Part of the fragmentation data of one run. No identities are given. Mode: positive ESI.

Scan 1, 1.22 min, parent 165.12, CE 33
83.89:5;
84.95:7;
106.02:21;
107.00:41;
120.02:3;
120.98:9;
130.80:13;
131.96:16;
132.99:100;
133.94:4

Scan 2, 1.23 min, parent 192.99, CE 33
147.03:7;
174.21:9;
174.87:100

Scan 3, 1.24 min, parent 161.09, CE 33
119.08:1;
159.10:1;
161.08:100

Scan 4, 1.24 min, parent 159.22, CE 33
102.00:1;
104.05:1;
117.92:4;
132.03:1;
139.93:1;
141.09:1;
142.04:1;
144.12:1;
159.02:100

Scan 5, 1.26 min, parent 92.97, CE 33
56.96:2;
60.90:1;
74.91:24;
82.84:1;
91.08:2;
92.93:100

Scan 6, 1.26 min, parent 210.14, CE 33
174.89:6;
192.92:100

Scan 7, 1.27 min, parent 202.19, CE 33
61.94:7;
101.93:100;
146.01:11

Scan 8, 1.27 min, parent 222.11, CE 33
112.95:9;
168.90:9;
186.84:100;
204.06:12;
204.91:14

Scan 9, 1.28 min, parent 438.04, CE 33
394.06:100

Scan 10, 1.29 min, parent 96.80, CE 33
96.01:59;
96.89:100

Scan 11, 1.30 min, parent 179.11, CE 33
120.01:4;
130.00:7;
131.11:2;
132.00:100;
133.00:7;
148.05:26;
160.95:6;
161.97:4

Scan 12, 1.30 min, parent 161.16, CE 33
106.01:3;
106.95:24;
131.98:3;
144.03:100;
144.98:3;
161.01:5

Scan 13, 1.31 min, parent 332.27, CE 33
152.07:6;
170.06:8;
314.14:100;
315.22:14

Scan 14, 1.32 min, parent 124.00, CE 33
107.07:100;
123.92:5

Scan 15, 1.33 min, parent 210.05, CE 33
174.95:6;
177.85:2;
192.88:100

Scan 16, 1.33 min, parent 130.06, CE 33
83.87:98;
101.83:3;
110.89:2;
129.85:100

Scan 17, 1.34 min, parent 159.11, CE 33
101.95:1;
117.86:4;
129.91:1;
130.97:1;
131.97:1;
139.90:1;
140.93:3;
142.01:1;
144.03:1;
159.05:100

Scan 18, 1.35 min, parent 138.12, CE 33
120.99:100

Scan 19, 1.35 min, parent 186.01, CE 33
139.96:23;
168.36:12;
169.01:100

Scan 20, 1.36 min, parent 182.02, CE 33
134.02:3;
135.94:25;
164.85:100

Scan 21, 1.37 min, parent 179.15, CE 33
120.01:4;
129.92:6;
131.99:100;
132.93:10;
148.02:18;
161.10:6;
162.02:6

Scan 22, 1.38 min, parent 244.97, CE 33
112.97:100

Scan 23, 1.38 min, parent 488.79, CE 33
245.02:100;
469.04:4;
470.19:3

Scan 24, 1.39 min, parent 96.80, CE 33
95.85:45;
97.00:100

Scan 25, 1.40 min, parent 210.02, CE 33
174.92:5;
177.81:5;
192.90:100

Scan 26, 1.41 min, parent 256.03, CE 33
238.95:100

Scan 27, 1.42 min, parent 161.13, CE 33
105.94:4;
106.97:26;
117.98:3;
130.00:6;
131.96:7;
132.94:2;
141.95:3;
143.03:6;
143.95:100;
146.07:5;
161.12:14

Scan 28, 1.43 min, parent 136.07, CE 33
88.94:35;
90.00:3;
90.95:2;
92.93:2;
106.92:5;
108.98:2;
116.97:2;
118.93:81;
136.05:100

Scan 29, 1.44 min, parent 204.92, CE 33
170.16:5;
186.11:7;
187.00:17;
187.96:100

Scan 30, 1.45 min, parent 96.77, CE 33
95.90:54;
96.85:100

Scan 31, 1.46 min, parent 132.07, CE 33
85.92:100;
131.99:4

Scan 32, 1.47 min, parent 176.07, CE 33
129.89:100

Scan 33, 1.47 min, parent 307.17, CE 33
129.98:3;
176.01:100

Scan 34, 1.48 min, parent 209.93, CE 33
175.01:6;
177.92:10;
191.15:3;
192.90:100

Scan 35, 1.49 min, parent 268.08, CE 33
135.89:100

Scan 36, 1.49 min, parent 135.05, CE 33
88.95:100;
135.10:6

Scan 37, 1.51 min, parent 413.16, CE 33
134.96:4;
148.99:13;
204.88:9;
279.05:100

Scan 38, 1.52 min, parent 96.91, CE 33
68.96:21;
96.90:100

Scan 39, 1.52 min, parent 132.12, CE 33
85.90:100;
131.93:4

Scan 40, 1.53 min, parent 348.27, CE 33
118.82:4;
135.96:100;
137.07:6;
152.05:3;
153.08:2;
268.18:4;
330.24:33;
331.27:4

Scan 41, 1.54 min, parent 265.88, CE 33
132.04:11;
135.10:15;
136.09:4;
176.08:54;
187.15:4;
188.15:4;
189.98:48;
216.00:5;
219.03:6;
220.14:13;
233.08:5;
234.04:100;
247.12:19;
248.17:15;
249.20:11;
251.29:13;
252.11:18;
257.30:6

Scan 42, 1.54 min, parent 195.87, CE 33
163.07:11;
164.02:100;
177.08:5;
178.06:6;
179.14:4;
181.74:5

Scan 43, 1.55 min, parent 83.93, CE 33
83.83:100

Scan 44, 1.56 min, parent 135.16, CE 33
88.95:100;
135.09:5

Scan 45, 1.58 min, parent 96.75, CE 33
95.82:55;
96.90:100

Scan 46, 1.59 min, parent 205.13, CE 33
132.02:2;
148.97:11;
169.00:9;
170.02:27;
174.10:4;
175.18:3;
185.98:47;
187.03:100;
188.04:9;
196.03:2

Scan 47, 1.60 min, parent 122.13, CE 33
60.90:1;
92.96:1;
102.98:1;
104.10:1;
105.06:3;
122.02:100

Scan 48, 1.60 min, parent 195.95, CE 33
163.15:13;
163.86:100;
177.09:5;
178.04:4;
179.00:4;
181.71:5

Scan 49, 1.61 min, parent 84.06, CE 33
54.91:1;
83.78:100

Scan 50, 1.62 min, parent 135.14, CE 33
88.93:100;
135.06:10

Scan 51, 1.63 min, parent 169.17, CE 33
123.00:24;
141.00:4;
150.92:3;
151.92:100

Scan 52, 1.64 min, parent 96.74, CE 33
54.99:1;
96.90:100

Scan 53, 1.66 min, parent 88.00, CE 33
71.03:2;
87.90:100

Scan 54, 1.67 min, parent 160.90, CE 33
86.89:2;
88.00:42;
106.06:7;
106.91:23;
114.18:3;
117.78:3;
128.97:8;
129.97:5;
131.98:9;
132.98:6;
142.11:8;
143.16:15;
144.14:100;
145.96:3;
160.95:12

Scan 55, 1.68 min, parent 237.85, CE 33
87.89:100;
132.98:12;
149.07:4;
162.98:11;
174.33:14;
174.99:11;
176.98:4;
191.11:6;
192.15:5;
193.18:3;
204.91:11;
206.19:6;
207.03:9;
209.20:3;
218.99:29;
220.09:18;
221.08:30;
223.96:4

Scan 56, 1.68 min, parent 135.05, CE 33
88.89:100;
134.93:15

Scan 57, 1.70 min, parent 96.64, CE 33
79.05:1;
96.95:100

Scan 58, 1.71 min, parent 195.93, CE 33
150.16:3;
163.93:100;
168.05:3;
177.17:5;
178.01:13;
179.07:3;
181.74:5

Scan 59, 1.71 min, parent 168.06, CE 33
121.00:2;
122.02:2;
134.92:7;
140.03:2;
148.96:3;
150.11:8;
150.99:100

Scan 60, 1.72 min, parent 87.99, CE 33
70.94:1;
88.06:100

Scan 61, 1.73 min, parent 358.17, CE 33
144.98:5;
162.90:11;
208.91:31;
216.96:3;
240.97:2;
258.52:2;
259.14:23;
276.90:7;
294.95:100;
304.87:8;
340.19:2;
340.80:15

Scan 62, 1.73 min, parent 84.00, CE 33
83.91:100

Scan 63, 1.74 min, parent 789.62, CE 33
219.07:3;
267.28:6;
285.29:13;
391.57:7;
447.52:7;
609.76:4;
627.57:34;
628.69:8;
706.52:100;
707.66:33;
732.61:87;
733.71:32;
746.52:38;
747.59:12;
758.54:9;
759.55:5;
771.65:12;
772.63:3

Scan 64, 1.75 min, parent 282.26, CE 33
84.85:35;
102.98:2;
119.98:12;
136.01:73;
137.12:2;
144.85:3;
150.04:3;
150.92:4;
162.80:9;
180.18:2;
193.12:3;
205.78:5;
206.92:10;
211.05:5;
229.04:100;
246.86:43;
264.11:56;
265.03:16

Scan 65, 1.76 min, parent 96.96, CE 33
95.78:51;
96.92:100

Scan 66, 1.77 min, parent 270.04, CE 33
253.03:100

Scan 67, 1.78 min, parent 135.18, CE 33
88.97:100;
106.90:2;
135.12:18

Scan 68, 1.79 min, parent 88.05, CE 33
71.09:1;
87.89:100

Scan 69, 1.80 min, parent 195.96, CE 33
163.88:100;
176.97:3;
177.94:3;
179.01:3;
181.65:5

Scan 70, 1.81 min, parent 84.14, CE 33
83.92:100

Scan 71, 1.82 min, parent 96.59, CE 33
95.92:62;
96.92:100

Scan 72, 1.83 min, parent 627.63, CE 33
188.07:10;
193.04:6;
211.27:11;
219.19:100;
220.15:8;
285.24:7;
391.43:4;
447.59:5;
465.48:8;
544.58:69;
545.57:22;
570.46:89;
571.47:33;
584.55:16;
585.69:9;
596.67:4;
597.71:3;
609.54:7

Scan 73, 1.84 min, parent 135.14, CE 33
88.99:100;
135.08:18

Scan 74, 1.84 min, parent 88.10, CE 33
71.00:1;
87.90:100

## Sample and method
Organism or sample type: Nicotiana tabacum
Sample: material: leaf; method: LC-MS positive ion mode, Thermo LTQ; strain: White Burley
Data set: M-CMV infected Nicotiana tabacum
Repository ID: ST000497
